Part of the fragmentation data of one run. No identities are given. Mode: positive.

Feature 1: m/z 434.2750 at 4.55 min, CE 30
1) 88.112,100%
2) 123.080,56%
3) 343.671,43%
4) 116.076,40%

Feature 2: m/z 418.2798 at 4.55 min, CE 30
1) 88.112,100%
2) 97.065,66%
3) 125.093,48%
4) 179.086,47%

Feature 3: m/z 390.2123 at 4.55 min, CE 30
1) 149.023,100%
2) 88.111,17%
3) 169.085,14%
4) 167.034,12%
5) 93.020,11%

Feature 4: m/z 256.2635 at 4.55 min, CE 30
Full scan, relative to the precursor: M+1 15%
1) 256.263,100%
2) 243.293,12%
3) 51.499,9%
4) 98.856,9%

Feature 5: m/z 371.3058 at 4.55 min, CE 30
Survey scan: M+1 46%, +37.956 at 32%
1) 371.305,100%
2) 88.112,17%
3) 57.070,14%
4) 98.873,10%
5) 311.226,9%
6) 268.121,9%

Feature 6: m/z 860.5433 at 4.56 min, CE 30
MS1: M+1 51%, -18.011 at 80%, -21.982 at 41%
1) 184.073,100%
2) 185.076,4%
3) 125.000,2%
4) 677.472,2%

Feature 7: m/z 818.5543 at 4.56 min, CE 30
1) 184.073,100%
2) 86.096,3%
3) 185.077,2%
4) 124.999,2%
5) 104.107,1%

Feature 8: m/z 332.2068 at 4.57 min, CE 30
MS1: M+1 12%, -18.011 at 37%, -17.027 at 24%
1) 88.112,100%
2) 166.756,74%
3) 153.675,65%
4) 56.754,65%
5) 133.901,64%

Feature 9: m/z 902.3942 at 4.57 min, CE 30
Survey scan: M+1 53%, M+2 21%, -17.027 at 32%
1) 184.073,100%
2) 885.376,8%
3) 119.086,8%
4) 807.322,7%
5) 767.299,6%
6) 689.239,5%
7) 649.210,5%
8) 202.108,3%
9) 251.257,3%
10) 115.075,3%
11) 583.567,3%
12) 185.078,3%
13) 334.666,3%
14) 261.785,2%

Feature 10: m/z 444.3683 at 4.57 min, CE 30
1) 59.060,100%
2) 88.112,77%
3) 187.789,57%
4) 157.049,53%
5) 210.757,46%
6) 94.013,46%

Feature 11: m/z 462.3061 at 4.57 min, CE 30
1) 88.112,100%
2) 59.061,61%
3) 102.128,45%
4) 187.071,38%
5) 100.126,38%

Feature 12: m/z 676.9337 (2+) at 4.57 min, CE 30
1) 658.945,100%
2) 659.446,64%
3) 184.073,30%
4) 1151.734,25%
5) 166.159,20%
6) 202.108,13%
7) 367.258,13%
8) 1133.725,12%
9) 1152.732,11%
10) 868.559,9%
11) 659.948,9%
12) 567.359,8%
13) 508.355,7%
14) 1134.720,7%
15) 284.184,7%
16) 485.284,6%
17) 476.319,6%
18) 467.314,5%

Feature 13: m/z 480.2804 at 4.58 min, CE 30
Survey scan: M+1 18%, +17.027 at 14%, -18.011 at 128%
1) 88.112,100%
2) 238.036,70%
3) 355.109,70%
4) 307.059,64%

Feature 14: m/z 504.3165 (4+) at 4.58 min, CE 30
1) 216.123,100%
2) 485.285,85%
3) 334.727,83%
4) 202.108,73%
5) 412.273,67%
6) 284.683,57%
7) 284.186,56%
8) 576.881,54%
9) 412.611,47%
10) 447.282,46%
11) 392.244,46%
12) 1815.938,43%
13) 1290.723,41%
14) 159.959,38%

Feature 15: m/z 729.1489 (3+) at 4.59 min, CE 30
1) 729.149,100%
2) 184.073,31%
3) 476.317,22%
4) 202.107,18%
5) 184.169,16%
6) 1001.637,14%
7) 868.554,14%
8) 617.904,13%
9) 375.767,13%
10) 1001.134,12%
11) 1151.747,11%
12) 284.187,11%
13) 476.815,10%
14) 285.181,10%
15) 517.358,10%
16) 628.752,9%
17) 334.728,9%
18) 618.406,9%

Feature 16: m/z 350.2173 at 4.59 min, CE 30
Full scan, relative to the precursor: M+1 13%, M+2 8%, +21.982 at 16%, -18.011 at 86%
1) 86.994,100%
2) 61.661,87%
3) 97.065,81%
4) 52.939,79%
5) 144.644,76%
6) 71.802,73%
7) 82.569,71%

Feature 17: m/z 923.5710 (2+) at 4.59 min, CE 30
1) 216.123,100%
2) 923.570,61%
3) 298.201,33%
4) 285.181,25%
5) 202.107,24%
6) 499.303,21%
7) 391.744,20%
8) 166.159,18%
9) 1548.950,16%
10) 485.286,16%
11) 1265.770,15%
12) 1549.955,15%
13) 533.335,14%
14) 816.512,14%
15) 675.423,13%
16) 817.007,13%
17) 325.723,12%
18) 716.464,12%

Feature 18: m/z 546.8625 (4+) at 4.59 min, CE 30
1) 546.864,100%
2) 334.727,63%
3) 202.108,39%
4) 585.373,31%
5) 335.230,28%
6) 506.668,27%
7) 476.318,26%
8) 507.002,24%
9) 668.098,22%
10) 426.273,22%
11) 718.461,22%
12) 717.965,22%
13) 485.287,20%
14) 668.436,20%
15) 375.768,18%
16) 284.184,18%
17) 184.169,16%
18) 234.180,16%

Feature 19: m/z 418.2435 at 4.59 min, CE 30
1) 362.188,100%
2) 88.112,96%
3) 59.060,58%
4) 400.475,54%
5) 99.044,54%
6) 232.058,48%
7) 52.995,40%
8) 53.082,37%

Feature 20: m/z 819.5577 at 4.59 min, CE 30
1) 184.073,100%
2) 185.076,10%
3) 86.096,4%
4) 125.000,2%
5) 104.107,2%

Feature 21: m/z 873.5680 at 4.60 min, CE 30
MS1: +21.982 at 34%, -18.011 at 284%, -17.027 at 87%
1) 184.073,100%
2) 185.077,6%
3) 691.458,4%
4) 692.465,3%
5) 815.469,3%
6) 265.832,2%

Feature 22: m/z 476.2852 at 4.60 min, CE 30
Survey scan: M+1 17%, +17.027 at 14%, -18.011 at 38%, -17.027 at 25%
1) 88.112,100%
2) 102.127,77%
3) 59.060,70%
4) 113.059,66%
5) 329.029,51%
6) 86.095,47%
7) 82.072,45%

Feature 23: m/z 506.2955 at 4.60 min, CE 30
1) 88.112,100%
2) 59.060,46%
3) 60.025,38%
4) 246.308,38%

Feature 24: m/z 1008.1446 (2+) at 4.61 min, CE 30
1) 1008.146,100%
2) 216.123,57%
3) 202.107,24%
4) 184.169,21%
5) 166.159,21%
6) 285.181,19%
7) 298.201,18%
8) 385.270,17%
9) 499.301,14%
10) 901.587,12%
11) 367.260,11%
12) 1833.130,11%
13) 485.285,11%
14) 759.997,10%
15) 1719.081,10%
16) 901.084,10%
17) 801.036,9%
18) 1718.099,9%

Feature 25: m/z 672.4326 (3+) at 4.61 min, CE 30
1) 672.433,100%
2) 216.123,54%
3) 202.107,39%
4) 476.316,25%
5) 485.285,20%
6) 285.182,19%
7) 334.728,18%
8) 601.396,17%
9) 533.330,17%
10) 284.185,15%
11) 868.555,15%
12) 917.063,15%
13) 601.060,14%
14) 325.723,14%
15) 768.461,14%
16) 284.684,13%
17) 982.581,13%
18) 375.766,13%

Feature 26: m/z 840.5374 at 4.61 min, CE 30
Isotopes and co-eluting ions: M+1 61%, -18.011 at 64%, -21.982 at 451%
1) 184.073,100%
2) 657.451,7%
3) 185.076,7%
4) 840.539,3%
5) 781.464,2%
6) 822.543,1%
7) 146.981,1%
8) 124.999,1%
9) 658.478,1%
10) 693.387,1%
11) 398.368,1%
12) 569.378,1%

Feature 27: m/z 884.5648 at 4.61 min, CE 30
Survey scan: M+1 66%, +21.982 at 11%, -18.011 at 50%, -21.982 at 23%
1) 184.073,100%
2) 119.085,26%
3) 689.243,13%
4) 767.292,10%
5) 807.319,9%
6) 649.212,9%
7) 571.163,4%
8) 884.562,4%
9) 729.274,3%
10) 125.000,3%
11) 495.136,3%
12) 377.056,2%
13) 701.477,2%
14) 146.982,2%
15) 683.467,2%
16) 879.966,1%
17) 752.992,1%
18) 777.561,1%

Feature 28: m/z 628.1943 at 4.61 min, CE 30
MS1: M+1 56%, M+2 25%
1) 355.069,100%
2) 223.064,35%
3) 299.060,27%
4) 133.086,22%
5) 359.030,21%
6) 73.047,19%
7) 89.060,19%
8) 285.011,15%
9) 341.019,14%
10) 281.051,13%
11) 371.106,13%
12) 161.886,13%
13) 274.911,13%
14) 416.237,11%
15) 304.721,11%

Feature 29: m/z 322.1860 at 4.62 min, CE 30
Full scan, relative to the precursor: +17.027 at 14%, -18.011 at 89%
1) 82.119,100%
2) 175.906,94%
3) 147.211,92%
4) 123.470,85%
5) 73.227,84%
6) 52.120,84%

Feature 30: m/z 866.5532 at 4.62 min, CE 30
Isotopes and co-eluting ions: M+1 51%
1) 184.073,100%
2) 683.473,10%
3) 807.474,3%
4) 866.561,3%
5) 185.077,2%
6) 125.000,2%
7) 146.981,2%
8) 178.819,2%
9) 288.127,2%

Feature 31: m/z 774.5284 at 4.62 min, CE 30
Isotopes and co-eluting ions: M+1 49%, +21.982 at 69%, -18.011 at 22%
1) 184.073,100%
2) 86.096,4%
3) 774.525,4%
4) 125.000,2%
5) 591.403,2%
6) 207.922,1%
7) 140.979,1%
8) 191.106,1%

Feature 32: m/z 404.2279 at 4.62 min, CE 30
1) 88.112,100%
2) 202.108,81%
3) 123.116,81%
4) 102.091,40%
5) 193.139,39%
6) 293.314,38%
7) 81.070,38%
8) 285.187,38%
9) 64.056,34%

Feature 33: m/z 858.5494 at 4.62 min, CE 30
1) 184.073,100%
2) 675.458,3%
3) 185.076,3%
4) 125.000,2%

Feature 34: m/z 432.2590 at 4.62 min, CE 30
1) 159.065,100%
2) 88.112,93%
3) 355.284,61%
4) 59.060,47%
5) 282.230,30%
6) 148.893,29%

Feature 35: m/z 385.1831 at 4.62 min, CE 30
1) 339.232,100%
2) 367.224,99%
3) 97.064,66%
4) 109.065,54%
5) 59.060,42%
6) 69.034,32%
7) 123.041,30%
8) 142.836,27%

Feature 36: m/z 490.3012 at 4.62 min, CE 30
1) 447.284,100%
2) 88.112,34%
3) 429.270,17%
4) 229.192,12%
5) 350.211,10%

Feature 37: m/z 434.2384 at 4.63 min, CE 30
1) 88.112,100%
2) 115.074,66%
3) 123.116,63%
4) 129.905,61%
5) 137.097,60%
6) 222.920,58%

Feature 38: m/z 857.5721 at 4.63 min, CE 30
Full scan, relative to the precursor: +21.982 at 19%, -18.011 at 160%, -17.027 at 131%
1) 184.073,100%
2) 185.076,5%
3) 125.000,2%
4) 675.459,2%
5) 857.579,1%
6) 629.422,1%
7) 208.946,1%
8) 146.982,1%

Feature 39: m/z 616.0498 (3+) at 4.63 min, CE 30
1) 216.123,100%
2) 616.051,55%
3) 202.108,42%
4) 391.745,36%
5) 284.684,29%
6) 545.009,24%
7) 485.290,23%
8) 982.586,21%
9) 450.288,21%
10) 325.723,19%
11) 545.343,19%
12) 699.414,18%
13) 533.333,18%
14) 544.682,18%
15) 567.362,17%
16) 450.614,14%
17) 477.977,14%
18) 392.246,13%

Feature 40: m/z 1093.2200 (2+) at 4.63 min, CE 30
1) 1093.219,100%
2) 184.169,30%
3) 385.270,13%
4) 942.626,9%
5) 166.159,9%
6) 285.181,8%
7) 942.124,8%
8) 202.107,8%
9) 2002.283,8%
10) 800.534,7%
11) 668.450,7%
12) 801.036,7%
13) 1719.081,7%
14) 467.350,7%
15) 1718.098,6%
16) 901.083,6%
17) 901.580,6%
18) 302.196,6%

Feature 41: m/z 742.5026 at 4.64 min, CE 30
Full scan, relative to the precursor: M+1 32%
1) 184.073,100%
2) 742.502,5%
3) 184.052,4%
4) 185.077,3%
5) 184.042,2%
6) 86.096,2%
7) 125.001,2%
8) 156.137,2%
9) 216.039,2%

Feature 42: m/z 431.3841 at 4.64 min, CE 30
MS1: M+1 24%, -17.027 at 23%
1) 59.060,100%
2) 88.112,90%
3) 163.834,52%
4) 228.071,43%
5) 58.089,39%
6) 254.858,38%

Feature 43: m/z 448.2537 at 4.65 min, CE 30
1) 88.112,100%
2) 59.060,30%
3) 265.724,26%
4) 69.909,22%

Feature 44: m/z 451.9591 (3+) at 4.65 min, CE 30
1) 239.149,100%
2) 576.376,77%
3) 974.448,67%
4) 566.522,58%

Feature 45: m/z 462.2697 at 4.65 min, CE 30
1) 88.112,100%
2) 102.128,66%
3) 216.124,49%
4) 331.324,46%
5) 258.940,44%
6) 316.925,39%
7) 197.017,38%
8) 72.061,37%

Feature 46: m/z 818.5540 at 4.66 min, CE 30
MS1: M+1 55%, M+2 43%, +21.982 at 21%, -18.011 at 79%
1) 184.073,100%
2) 86.096,3%
3) 185.076,2%
4) 125.000,1%

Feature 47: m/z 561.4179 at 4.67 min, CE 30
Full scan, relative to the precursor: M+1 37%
1) 88.112,100%
2) 284.148,5%
3) 221.988,4%
4) 151.395,4%

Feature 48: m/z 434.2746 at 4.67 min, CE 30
1) 88.112,100%
2) 59.061,56%
3) 95.085,52%
4) 97.065,44%
5) 139.970,43%

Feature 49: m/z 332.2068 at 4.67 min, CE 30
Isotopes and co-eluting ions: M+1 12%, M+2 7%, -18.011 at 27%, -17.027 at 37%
1) 169.085,100%
2) 70.120,89%
3) 107.227,87%
4) 148.195,75%
5) 94.943,74%

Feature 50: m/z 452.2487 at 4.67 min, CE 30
1) 133.087,100%
2) 89.059,85%
3) 120.057,66%
4) 113.059,57%
5) 388.363,49%
6) 202.107,48%
7) 254.951,47%

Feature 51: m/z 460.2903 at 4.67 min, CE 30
1) 119.086,100%
2) 88.112,94%
3) 102.128,47%
4) 135.080,29%

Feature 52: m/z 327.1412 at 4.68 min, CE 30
1) 84.615,100%
2) 245.228,98%
3) 63.470,97%
4) 76.622,84%

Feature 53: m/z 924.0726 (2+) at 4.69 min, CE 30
1) 216.123,100%
2) 924.071,67%
3) 298.201,34%
4) 202.107,28%
5) 285.181,23%
6) 499.302,20%
7) 166.159,20%
8) 1548.933,16%
9) 391.745,16%
10) 533.337,15%
11) 817.016,13%
12) 485.287,13%
13) 816.513,12%
14) 1549.947,12%
15) 533.836,12%
16) 1265.771,12%
17) 715.966,12%
18) 675.425,11%

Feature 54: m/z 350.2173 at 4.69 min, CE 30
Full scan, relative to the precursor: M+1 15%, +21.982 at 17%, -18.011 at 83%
1) 128.810,100%
2) 318.315,99%
3) 310.648,91%
4) 101.781,87%
5) 90.431,85%

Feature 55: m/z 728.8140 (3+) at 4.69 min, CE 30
1) 728.814,100%
2) 184.073,46%
3) 476.314,31%
4) 184.169,29%
5) 202.107,25%
6) 628.420,23%
7) 868.553,20%
8) 628.752,18%
9) 476.819,16%
10) 375.768,16%
11) 285.182,16%
12) 617.909,15%
13) 334.729,15%
14) 1151.728,15%
15) 618.410,13%
16) 485.287,12%
17) 629.087,12%
18) 695.785,11%

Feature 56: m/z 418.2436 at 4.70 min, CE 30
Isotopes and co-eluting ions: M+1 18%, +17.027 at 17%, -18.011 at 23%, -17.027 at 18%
1) 362.189,100%
2) 88.112,87%
3) 54.910,53%
4) 273.129,49%
5) 55.950,48%

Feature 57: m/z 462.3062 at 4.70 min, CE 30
1) 88.112,100%
2) 59.061,42%
3) 302.296,37%
4) 97.065,35%
5) 447.266,34%
6) 101.060,34%
7) 94.017,33%
8) 223.068,30%

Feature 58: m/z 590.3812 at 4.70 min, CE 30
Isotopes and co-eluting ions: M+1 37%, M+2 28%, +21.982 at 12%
1) 322.105,100%
2) 181.270,64%
3) 85.238,60%
4) 122.065,54%
5) 97.477,54%
6) 136.200,54%

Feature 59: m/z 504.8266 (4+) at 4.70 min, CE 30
1) 504.825,100%
2) 202.108,68%
3) 216.125,56%
4) 284.183,47%
5) 184.134,42%
6) 412.277,38%

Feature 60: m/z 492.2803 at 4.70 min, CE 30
1) 102.127,100%
2) 88.112,43%
3) 59.060,20%
4) 147.589,17%

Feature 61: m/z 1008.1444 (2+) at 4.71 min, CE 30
1) 1008.145,100%
2) 216.123,62%
3) 184.169,58%
4) 166.159,26%
5) 202.107,26%
6) 285.181,26%
7) 298.201,21%
8) 385.269,15%
9) 499.301,14%
10) 367.259,12%
11) 858.050,12%
12) 1719.089,12%
13) 284.185,11%
14) 485.285,11%
15) 901.584,9%
16) 1718.103,9%
17) 857.552,9%
18) 568.362,9%

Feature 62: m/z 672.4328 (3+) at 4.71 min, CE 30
1) 672.432,100%
2) 216.123,63%
3) 202.107,40%
4) 476.315,34%
5) 184.169,27%
6) 391.743,23%
7) 868.551,23%
8) 325.723,22%
9) 334.728,22%
10) 533.330,21%
11) 375.769,20%
12) 284.684,20%
13) 533.836,19%
14) 601.059,19%
15) 284.185,18%
16) 485.287,18%
17) 534.357,18%
18) 285.184,17%

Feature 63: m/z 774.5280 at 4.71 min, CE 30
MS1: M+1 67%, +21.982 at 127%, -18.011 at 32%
1) 184.073,100%
2) 86.097,4%
3) 125.000,2%
4) 185.077,2%
5) 634.826,1%
6) 91.864,1%

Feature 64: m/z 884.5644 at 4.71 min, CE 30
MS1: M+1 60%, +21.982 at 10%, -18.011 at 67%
1) 184.073,100%
2) 119.085,34%
3) 689.243,16%
4) 767.289,13%
5) 807.317,13%
6) 649.213,11%
7) 571.161,5%
8) 729.275,5%
9) 611.196,4%
10) 377.056,3%
11) 884.554,2%
12) 531.132,2%
13) 125.000,2%
14) 701.483,2%
15) 185.076,2%
16) 613.389,1%
17) 455.099,1%
18) 191.097,1%

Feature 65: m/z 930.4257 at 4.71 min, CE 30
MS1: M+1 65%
1) 885.362,100%
2) 119.085,58%
3) 184.073,56%
4) 807.321,53%
5) 767.294,47%
6) 689.245,37%
7) 649.212,29%
8) 768.303,15%
9) 231.987,11%
10) 234.814,11%

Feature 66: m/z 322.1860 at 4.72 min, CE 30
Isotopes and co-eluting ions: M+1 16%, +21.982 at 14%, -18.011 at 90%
1) 88.491,100%
2) 171.631,95%
3) 90.957,95%
4) 104.001,93%
5) 86.171,92%
6) 74.939,82%
7) 140.406,78%

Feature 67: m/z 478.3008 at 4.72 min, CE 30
1) 88.112,100%
2) 59.060,7%
3) 128.115,5%
4) 101.060,5%

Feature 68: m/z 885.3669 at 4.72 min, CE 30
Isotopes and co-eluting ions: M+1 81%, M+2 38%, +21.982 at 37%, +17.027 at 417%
1) 184.073,100%
2) 119.085,42%
3) 690.246,16%
4) 768.296,14%
5) 808.327,14%
6) 650.216,11%
7) 120.089,11%
8) 185.078,7%
9) 689.241,7%
10) 572.171,6%
11) 649.213,5%
12) 730.280,4%
13) 767.291,4%
14) 571.165,4%
15) 377.056,3%
16) 612.195,3%
17) 611.188,2%
18) 691.238,2%

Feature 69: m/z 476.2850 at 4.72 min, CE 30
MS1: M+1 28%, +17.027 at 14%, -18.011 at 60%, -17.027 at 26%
1) 59.060,100%
2) 101.059,76%
3) 123.081,72%
4) 99.044,71%
5) 257.287,67%
6) 88.112,67%
7) 84.094,63%

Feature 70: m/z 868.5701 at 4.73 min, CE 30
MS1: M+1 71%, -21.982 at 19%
1) 184.073,100%
2) 685.480,4%
3) 185.077,3%
4) 125.001,3%
5) 184.043,2%
6) 104.107,2%
7) 146.982,2%
8) 231.102,1%

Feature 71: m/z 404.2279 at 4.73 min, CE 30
1) 88.112,100%
2) 173.099,27%
3) 217.193,27%
4) 323.098,26%

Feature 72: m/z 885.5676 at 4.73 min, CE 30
1) 184.073,100%
2) 119.085,74%
3) 689.242,33%
4) 807.319,31%
5) 767.288,29%
6) 649.211,23%
7) 571.164,14%
8) 185.076,10%
9) 729.282,9%
10) 808.324,6%
11) 650.217,6%
12) 690.252,6%
13) 377.056,5%
14) 768.296,5%
15) 455.100,4%
16) 495.136,4%
17) 611.196,4%
18) 885.564,3%

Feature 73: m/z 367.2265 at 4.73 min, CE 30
1) 276.896,100%
2) 51.895,96%
3) 107.858,92%
4) 66.971,89%

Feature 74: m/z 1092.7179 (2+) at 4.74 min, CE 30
1) 1092.731,100%
2) 184.169,87%
3) 385.269,30%
4) 942.623,24%
5) 166.159,23%
6) 942.119,20%
7) 285.181,19%
8) 202.108,18%
9) 2002.264,16%
10) 1043.179,15%
11) 1719.097,14%
12) 901.574,13%
13) 485.283,13%
14) 467.353,11%
15) 901.090,11%
16) 800.535,10%
17) 759.993,10%
18) 185.172,9%

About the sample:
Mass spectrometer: Thermo Orbitrap ID-X Tribrid
Study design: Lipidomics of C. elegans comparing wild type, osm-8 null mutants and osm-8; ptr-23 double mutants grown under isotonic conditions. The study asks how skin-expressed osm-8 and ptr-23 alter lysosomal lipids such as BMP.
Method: positive mode lipidomics, C18
Run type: pooled QC
Run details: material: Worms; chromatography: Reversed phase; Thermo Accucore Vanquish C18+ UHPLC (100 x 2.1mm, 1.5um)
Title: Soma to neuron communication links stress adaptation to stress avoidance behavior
